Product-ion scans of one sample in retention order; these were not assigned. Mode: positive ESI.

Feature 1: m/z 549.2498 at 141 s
232.9820 (19)
250.9890 (5)
293.0044 (8)
489.2192 (100)
489.3175 (5)
507.2371 (12)
532.2768 (12)
549.2450 (4)

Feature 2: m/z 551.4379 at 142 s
295.1952 (100)
313.2019 (24)
478.1870 (4)
491.2147 (10)
551.4316 (68)

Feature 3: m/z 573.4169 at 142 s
134.9796 (1)
195.0355 (15)
256.9677 (2)
317.1866 (14)
453.1842 (32)
453.2116 (2)
471.1961 (10)
511.2068 (2)
513.1943 (5)
513.2217 (2)
573.4189 (100)

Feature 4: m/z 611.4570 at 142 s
295.1941 (100)
313.2025 (31)
355.2240 (15)
551.4338 (98)
558.4572 (4)
569.4379 (9)
576.4704 (7)
594.4743 (7)
611.4515 (29)

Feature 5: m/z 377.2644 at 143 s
98.9755 (3)
119.0253 (1)
147.0199 (2)
195.0302 (5)
256.9676 (28)
274.9750 (7)
295.1952 (5)
317.1932 (4)
336.2281 (2)
377.2639 (100)

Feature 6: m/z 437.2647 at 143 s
59.0628 (37)
150.0247 (6)
195.0370 (10)
256.9664 (12)
295.1922 (30)
323.1203 (17)
339.2290 (7)
377.1930 (100)
377.2097 (32)
395.2101 (26)
437.2621 (54)

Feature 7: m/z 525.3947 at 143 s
184.0734 (100)
185.0758 (24)
507.3634 (9)

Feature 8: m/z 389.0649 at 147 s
116.9680 (30)
195.0364 (100)
371.0553 (19)
389.0666 (6)

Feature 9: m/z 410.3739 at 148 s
59.0627 (54)
71.0859 (3)
115.0745 (4)
133.0900 (3)
149.0229 (56)
167.0335 (11)
261.1522 (6)
279.1630 (4)
282.1643 (3)
328.2300 (3)
393.2294 (15)
393.2831 (3)
393.3154 (5)
410.3737 (100)

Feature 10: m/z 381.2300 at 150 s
321.2111 (100)
339.2203 (21)

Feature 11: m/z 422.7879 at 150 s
136.9280 (10)
162.9495 (12)
184.0734 (58)
192.9566 (21)
240.1104 (10)
296.0523 (15)
321.2074 (59)
322.2171 (23)
323.2208 (30)
323.2336 (27)
341.2360 (17)
387.3290 (9)
405.2544 (13)
422.7868 (100)

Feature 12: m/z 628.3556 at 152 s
133.0865 (6)
295.2242 (5)
346.0231 (8)
362.0930 (5)
415.2495 (6)
465.2358 (25)
465.2643 (4)
487.2784 (45)
546.3546 (100)
568.3417 (6)
628.3545 (100)

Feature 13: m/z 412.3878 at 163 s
59.0634 (69)
100.1155 (7)
217.0196 (8)
218.0229 (6)
232.9846 (8)
293.0090 (20)
293.2197 (6)
311.0094 (4)
352.0527 (3)
412.3923 (100)

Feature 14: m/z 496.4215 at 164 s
86.0978 (5)
89.0618 (9)
104.1090 (16)
124.9994 (6)
133.0869 (21)
177.1089 (14)
184.0744 (82)
195.1273 (6)
283.1729 (97)
313.2696 (7)
443.3902 (14)
478.3309 (66)
479.3859 (47)
496.4181 (100)

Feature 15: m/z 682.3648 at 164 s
525.1829 (3)
581.2416 (13)
637.3002 (23)
682.3614 (100)

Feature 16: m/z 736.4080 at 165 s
83.0862 (1)
100.1137 (10)
734.0453 (1)
734.0912 (1)
736.4068 (100)

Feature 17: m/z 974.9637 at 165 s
581.2413 (15)
637.2991 (100)
638.3099 (8)
639.3018 (6)
654.3282 (13)
659.2853 (73)
966.4361 (6)
974.9557 (54)

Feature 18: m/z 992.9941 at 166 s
581.2470 (18)
637.3066 (100)
654.3362 (13)
695.3517 (71)

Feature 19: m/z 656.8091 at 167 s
525.1793 (5)
527.1837 (9)
581.2410 (20)
582.2441 (10)
583.2462 (37)
584.2490 (4)
637.3027 (52)
639.3095 (100)
640.3152 (9)
654.3283 (6)
656.8092 (13)

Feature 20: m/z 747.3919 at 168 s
111.0923 (69)
184.0687 (3)
581.2269 (3)
583.1840 (3)
656.7769 (4)
659.2746 (5)
747.3843 (100)

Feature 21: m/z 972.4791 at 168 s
581.2412 (15)
637.3013 (100)
654.3330 (22)
972.4828 (18)

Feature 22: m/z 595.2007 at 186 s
59.0615 (53)
279.2304 (7)
391.3460 (11)
414.9631 (9)
437.3870 (16)
446.8012 (7)
532.2498 (10)
560.4617 (10)
560.4846 (18)
577.4576 (14)
578.4420 (8)
578.4735 (8)
578.4998 (8)
595.1939 (100)

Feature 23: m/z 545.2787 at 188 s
165.0311 (4)
183.0417 (16)
229.0025 (35)
379.1076 (11)
435.1689 (100)
545.2790 (31)

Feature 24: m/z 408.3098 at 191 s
81.0193 (12)
136.0759 (7)
149.0238 (18)
195.1219 (23)
206.1470 (8)
221.1751 (63)
248.1642 (7)
250.1770 (100)
266.1725 (35)
362.3028 (19)
391.2900 (9)
391.3418 (17)
406.2911 (14)
408.3073 (82)

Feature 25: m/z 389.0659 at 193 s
116.9677 (26)
134.9779 (4)
195.0356 (100)
371.0546 (19)
389.0615 (5)

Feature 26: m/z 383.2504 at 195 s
323.2246 (100)
341.2381 (23)
383.2527 (17)

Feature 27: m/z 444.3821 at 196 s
59.0627 (14)
100.1124 (9)
309.2146 (8)
310.2143 (42)
323.2267 (29)
324.2289 (100)
327.2212 (4)
328.2224 (9)
342.2394 (20)
381.3771 (4)
383.2506 (4)
384.2503 (32)
409.3553 (4)
444.3791 (24)

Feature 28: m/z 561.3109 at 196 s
217.0175 (100)
367.2799 (10)
561.3082 (28)

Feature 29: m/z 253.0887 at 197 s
59.0628 (36)
116.9682 (55)
134.9795 (5)
195.0355 (100)
253.0907 (11)

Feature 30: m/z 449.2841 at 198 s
104.9954 (5)
117.0110 (15)
147.0217 (6)
243.0190 (32)
315.2241 (7)
356.0799 (14)
367.2832 (100)
372.0977 (9)
389.2328 (4)
389.2563 (23)
417.1552 (18)
449.2799 (16)

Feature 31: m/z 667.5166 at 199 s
309.2100 (19)
322.1957 (2)
323.1266 (2)
323.2252 (40)
327.2230 (4)
341.2365 (13)
383.2496 (12)
607.4982 (38)
625.5040 (2)
667.5161 (100)

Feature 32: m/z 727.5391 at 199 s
309.2114 (14)
323.2272 (13)
383.2503 (9)
443.2688 (21)
607.4949 (20)
667.5140 (100)
727.5317 (10)

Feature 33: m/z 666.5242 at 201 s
243.2224 (23)
279.2323 (15)
321.2450 (19)
323.2306 (100)
341.2365 (34)
369.3508 (83)
382.2608 (97)
546.2189 (10)
586.4545 (14)
608.4977 (18)
630.4885 (11)
631.5096 (11)
649.3041 (27)
649.3342 (19)

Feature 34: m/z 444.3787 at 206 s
59.0627 (68)
310.2164 (3)
324.2284 (6)
381.3748 (4)
409.3634 (3)
444.3801 (100)

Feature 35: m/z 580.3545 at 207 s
116.9688 (6)
195.0364 (100)
562.4817 (4)
580.3526 (28)

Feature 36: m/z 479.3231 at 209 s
59.0629 (57)
195.0396 (6)
314.9913 (2)
323.2212 (3)
418.9677 (3)
461.3862 (5)
479.3286 (100)

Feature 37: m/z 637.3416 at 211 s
165.0306 (1)
241.0603 (1)
297.1240 (2)
353.1886 (8)
525.1783 (1)
525.2147 (6)
581.2762 (22)
628.9556 (2)
637.3408 (100)

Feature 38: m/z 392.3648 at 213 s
59.0624 (63)
71.0865 (5)
113.0595 (5)
149.0234 (100)
150.0268 (53)
163.0744 (6)
167.0355 (14)
168.0359 (9)
256.2629 (14)
262.1530 (5)
279.1607 (5)
280.1623 (8)
392.3606 (32)

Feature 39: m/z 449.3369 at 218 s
59.0625 (100)
195.0304 (5)
368.3322 (6)
449.3378 (97)

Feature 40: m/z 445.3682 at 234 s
59.0627 (22)
111.1166 (18)
147.0190 (20)
147.0616 (21)
165.0921 (39)
167.0738 (30)
175.0520 (21)
279.1053 (20)
316.1916 (16)
324.9923 (22)
341.0176 (100)
361.0943 (26)
417.1561 (52)
427.3561 (47)

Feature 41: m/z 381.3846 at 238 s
172.9435 (18)
195.0260 (8)
195.1433 (10)
214.9531 (6)
216.9473 (10)
239.0048 (9)
260.9580 (10)
320.9555 (5)
320.9821 (4)
321.0073 (4)
336.3278 (9)
363.3268 (10)
364.3121 (10)
381.3832 (100)

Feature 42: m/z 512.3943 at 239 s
113.0579 (10)
155.0711 (13)
327.2018 (22)
361.3469 (14)
363.3226 (15)
379.3567 (67)
417.3327 (13)
421.3678 (97)
449.3579 (48)
459.3456 (10)
467.3672 (27)
467.3831 (12)
477.3654 (24)
495.3710 (100)

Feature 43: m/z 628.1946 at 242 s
207.0304 (5)
223.0637 (20)
266.9982 (16)
281.0507 (15)
297.0819 (8)
341.0174 (14)
355.0687 (82)
371.1001 (100)
429.0866 (14)
445.1180 (23)
593.1595 (8)
628.1931 (57)

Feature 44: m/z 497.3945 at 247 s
59.0627 (40)
184.0744 (2)
284.1834 (3)
377.0618 (3)
480.4100 (2)
497.3943 (100)

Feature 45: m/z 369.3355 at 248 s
59.0639 (100)
67.0588 (8)
69.0731 (9)
71.0911 (30)
85.0671 (69)
128.9505 (12)
147.1242 (12)
149.0185 (13)
267.2671 (39)
316.2422 (27)
324.3234 (37)
327.0793 (37)
339.3132 (38)
339.3288 (9)

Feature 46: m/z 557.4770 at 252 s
133.0816 (20)
157.1198 (10)
177.1109 (10)
207.0352 (8)
223.0588 (12)
269.2489 (13)
297.2760 (10)
372.2296 (15)
419.4252 (82)
437.4363 (100)
465.4282 (13)
497.1338 (9)
539.4380 (48)
539.4629 (9)

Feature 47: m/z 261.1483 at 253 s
98.9749 (100)
99.9783 (24)
139.9994 (22)
140.9824 (8)
141.0045 (14)
158.9977 (33)
159.0330 (26)
160.0012 (46)
160.0366 (24)
178.0499 (9)
180.9731 (7)
201.0658 (8)
219.0634 (5)
243.2213 (8)

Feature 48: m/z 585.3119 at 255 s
116.9664 (9)
195.0349 (100)
585.3110 (14)

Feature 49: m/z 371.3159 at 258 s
59.0618 (80)
111.0443 (20)
116.9681 (52)
129.0557 (81)
147.0635 (29)
195.0349 (100)
241.1778 (25)
259.1920 (48)
267.0036 (14)
268.2655 (29)
329.0121 (17)
354.2124 (38)
354.3470 (21)
371.3111 (68)

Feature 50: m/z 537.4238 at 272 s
59.0633 (21)
195.0382 (17)
281.0437 (4)
281.0594 (6)
282.0475 (9)
299.0586 (2)
327.9679 (4)
367.3108 (2)
416.0370 (5)
417.1710 (2)
457.3456 (3)
479.3682 (7)
520.1351 (7)
537.4268 (100)

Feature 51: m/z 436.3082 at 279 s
98.9769 (3)
374.2713 (8)
374.2957 (5)
376.2874 (69)
394.3022 (15)
418.3453 (3)
419.1652 (6)
419.3142 (5)
436.3111 (100)

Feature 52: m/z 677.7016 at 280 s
304.3102 (6)
321.3165 (8)
322.3197 (10)
323.3221 (6)
338.3425 (52)
339.3458 (100)
340.3484 (45)

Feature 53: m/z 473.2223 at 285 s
147.0213 (12)
165.0316 (5)
229.0030 (4)
305.0340 (5)
361.0968 (11)
417.1591 (100)
473.2216 (42)

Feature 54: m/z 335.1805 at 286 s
57.0752 (4)
59.0660 (5)
159.0759 (4)
182.1023 (3)
195.0388 (5)
213.1640 (18)
215.1487 (4)
223.0536 (14)
243.1686 (3)
243.1820 (10)
256.9696 (5)
271.2061 (18)
279.1190 (10)
335.1771 (100)

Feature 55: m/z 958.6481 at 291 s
509.1822 (9)
565.2446 (11)
621.3073 (100)
958.6390 (40)

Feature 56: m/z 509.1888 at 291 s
147.0179 (1)
159.0778 (1)
175.0164 (1)
187.0289 (1)
205.0427 (1)
211.0540 (1)
223.0527 (23)
241.0626 (2)
279.1121 (4)
297.1270 (2)
397.0603 (7)
453.1216 (22)
509.1854 (100)

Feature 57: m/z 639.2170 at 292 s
223.0521 (6)
272.2092 (5)
279.1147 (6)
280.1180 (5)
335.1775 (7)
336.1808 (8)
453.1218 (8)
454.1259 (10)
509.1842 (20)
510.1878 (32)
565.2474 (9)
566.2498 (35)
621.3092 (12)
622.3108 (100)

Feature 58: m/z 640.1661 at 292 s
454.1248 (4)
455.1274 (5)
510.1877 (13)
511.1907 (22)
566.2485 (7)
567.2532 (19)
622.3115 (12)
623.3145 (100)

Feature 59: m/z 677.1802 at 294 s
125.0027 (6)
184.0721 (86)
185.0813 (11)
489.4030 (7)
517.4761 (9)
558.1991 (8)
579.5355 (15)
592.3456 (6)
592.3714 (10)
606.4083 (6)
616.1676 (6)
616.1846 (10)
617.1778 (100)
621.3200 (20)

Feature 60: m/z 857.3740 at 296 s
195.0358 (22)
237.0827 (100)
643.2933 (5)
857.3834 (54)

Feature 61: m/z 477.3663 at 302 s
59.0625 (74)
195.0312 (4)
215.1399 (3)
279.1094 (4)
335.1765 (9)
361.0870 (4)
417.1590 (20)
460.2885 (5)
477.3665 (100)

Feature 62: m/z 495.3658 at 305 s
125.0612 (9)
153.0544 (18)
169.0535 (4)
375.0040 (4)
413.2618 (8)
419.3511 (100)
495.3685 (96)

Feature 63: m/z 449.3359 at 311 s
59.0625 (69)
116.9689 (4)
195.0375 (26)
197.0410 (7)
255.0013 (8)
298.2900 (5)
388.9854 (5)
431.4133 (5)
449.3362 (100)

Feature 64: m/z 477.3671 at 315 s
59.0630 (35)
147.1204 (8)
213.1687 (10)
215.1423 (12)
223.0526 (10)
279.1131 (46)
305.0287 (22)
320.9394 (15)
335.1769 (71)
361.0969 (39)
417.1584 (100)
419.3571 (12)
427.3533 (9)
477.3696 (31)

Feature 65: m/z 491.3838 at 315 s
59.0633 (76)
195.0390 (7)
491.3802 (100)

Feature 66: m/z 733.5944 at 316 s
184.0734 (28)
675.5413 (100)
733.5916 (13)

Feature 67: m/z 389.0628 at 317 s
116.9682 (26)
195.0358 (100)
371.0548 (19)
389.0664 (7)

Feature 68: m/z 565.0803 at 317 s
195.0355 (26)
310.9970 (5)
329.0056 (12)
371.0532 (100)
565.0820 (9)

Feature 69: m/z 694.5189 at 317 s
474.4639 (7)
492.4750 (10)
579.5333 (60)
654.4142 (3)
664.9774 (8)
694.5183 (100)

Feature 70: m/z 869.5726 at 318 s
184.0732 (18)
675.5391 (100)
869.5683 (18)

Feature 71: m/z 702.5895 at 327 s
184.0733 (100)
185.0761 (22)
684.5458 (4)

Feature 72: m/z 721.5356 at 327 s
184.0741 (19)
185.0762 (5)
462.3008 (3)
500.4911 (3)
501.4862 (2)
501.5036 (2)
518.4951 (4)
518.5135 (2)
519.5215 (6)
527.3679 (2)
621.3286 (3)
622.3524 (31)
680.4141 (3)
721.5345 (100)

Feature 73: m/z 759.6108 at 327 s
184.0730 (26)
701.5563 (100)

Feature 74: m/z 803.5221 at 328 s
184.0733 (100)
219.1757 (7)
350.1684 (14)
429.3713 (12)
540.4579 (8)
568.3319 (16)
609.4686 (5)
723.5478 (13)
743.4939 (5)
744.4408 (5)
785.5620 (6)
785.5925 (14)
786.4937 (22)
786.5195 (20)

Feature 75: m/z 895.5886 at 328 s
184.0732 (18)
701.5560 (100)
895.5854 (17)

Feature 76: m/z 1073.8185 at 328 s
540.4664 (11)
664.4625 (15)
665.4717 (4)
723.5377 (100)
724.5473 (7)
1073.8160 (45)

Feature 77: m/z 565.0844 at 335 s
195.0360 (21)
310.9940 (5)
329.0070 (13)
371.0535 (100)
565.0880 (12)

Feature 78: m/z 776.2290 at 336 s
184.0740 (21)
223.0643 (5)
266.9987 (6)
281.0513 (15)
297.0834 (7)
341.0161 (15)
355.0689 (39)
371.1000 (39)
429.0868 (20)
445.1180 (20)
503.1056 (14)
519.1414 (6)
741.1997 (15)
776.2288 (100)

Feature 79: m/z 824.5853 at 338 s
184.0730 (20)
766.5383 (100)
824.5797 (95)

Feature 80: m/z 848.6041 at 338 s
184.0735 (8)
250.2533 (24)
488.4784 (26)
506.4933 (100)
524.5080 (11)
668.5588 (9)
711.5439 (17)
788.5320 (51)
790.4922 (13)
790.5156 (10)
830.5381 (10)
830.5952 (99)
831.5298 (7)
848.5945 (94)

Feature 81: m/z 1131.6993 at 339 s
429.3729 (39)
582.2365 (3)
583.2495 (15)
584.2610 (60)
711.5288 (4)
712.5260 (3)
1013.6233 (27)
1131.7050 (100)

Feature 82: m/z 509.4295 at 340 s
59.0635 (49)
177.0979 (11)
195.0398 (14)
315.1649 (22)
409.3260 (13)
451.3860 (51)
491.4830 (4)
509.4365 (100)

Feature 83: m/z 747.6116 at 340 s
184.0728 (36)
689.5529 (100)

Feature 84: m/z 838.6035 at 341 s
184.0734 (13)
578.5192 (5)
780.5477 (100)
838.6032 (22)

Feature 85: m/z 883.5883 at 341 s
184.0732 (19)
689.5560 (100)
883.5928 (24)

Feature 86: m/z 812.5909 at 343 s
184.0734 (14)
754.5356 (100)
812.5872 (26)

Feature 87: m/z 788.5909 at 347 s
184.0734 (16)
730.5339 (100)
788.5821 (29)

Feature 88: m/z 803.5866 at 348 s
219.1746 (100)
220.1781 (79)
221.1812 (20)
744.4633 (4)
786.5288 (31)

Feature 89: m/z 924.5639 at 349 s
184.0738 (10)
730.5328 (100)
924.5579 (24)

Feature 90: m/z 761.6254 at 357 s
184.0740 (29)
703.5714 (100)
761.6217 (13)

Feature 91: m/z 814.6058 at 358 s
184.0744 (13)
629.5373 (4)
756.5511 (100)
814.6011 (19)

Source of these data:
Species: Homo sapiens
This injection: method: positive mode QTOF; material: fasted plasma; clinical group: healthy control
Data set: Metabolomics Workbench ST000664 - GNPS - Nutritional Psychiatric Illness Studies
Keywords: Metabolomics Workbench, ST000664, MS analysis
